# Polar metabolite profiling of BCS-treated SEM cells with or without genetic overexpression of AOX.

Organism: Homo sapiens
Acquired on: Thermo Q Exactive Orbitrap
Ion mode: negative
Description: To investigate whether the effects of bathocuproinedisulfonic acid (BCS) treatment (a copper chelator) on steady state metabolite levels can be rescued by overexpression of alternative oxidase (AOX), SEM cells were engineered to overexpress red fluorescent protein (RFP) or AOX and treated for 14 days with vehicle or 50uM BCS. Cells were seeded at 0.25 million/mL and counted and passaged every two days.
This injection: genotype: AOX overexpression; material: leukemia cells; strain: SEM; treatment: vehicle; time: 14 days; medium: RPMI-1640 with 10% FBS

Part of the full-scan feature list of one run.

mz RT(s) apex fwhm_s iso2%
257.963 249 4.4e6 6 -
153.988 249 1.7e6 15 -
257.970 251 8.0e6 13 -
153.992 252 9.9e6 31 -
198.002 252 1.9e6 23 -
243.985 252 1.5e6 6 -
394.987 254 4.8e6 6 -
257.999 254 4.0e6 9 -
138.991 254 1.7e6 6 -
262.987 254 1.7e6 7 -
395.007 255 4.3e6 6 -
151.981 257 6.0e6 29 -
107.991 257 5.7e6 127 -
395.173 257 3.0e6 5 -
94.996 257 2.7e6 12 -
306.967 258 2.2e6 9 -
138.991 258 1.6e6 6 -
257.999 259 4.7e6 10 -
87.996 259 2.6e6 15 -
257.994 261 1.2e7 48 -
94.996 261 2.7e6 7 -
153.992 262 1.2e7 10 -
258.004 262 3.7e6 24 -
229.016 262 1.5e6 16 -
307.022 264 1.5e6 16 -
178.992 264 1.3e7 38 -
124.994 264 7.2e6 129 -
382.966 264 4.1e6 9 -
262.988 264 1.8e6 8 -
394.923 265 6.1e6 4 -
153.988 265 1.7e6 9 -
148.994 268 9.3e6 7 -
198.002 268 2.2e6 15 -
395.914 269 1.6e6 38 -
174.984 270 9.0e6 97 -
168.984 270 8.9e6 120 -
87.996 270 2.7e6 6 -
207.982 270 1.9e6 48 -
259.970 270 1.9e6 18 -
257.937 271 1.8e6 10 -
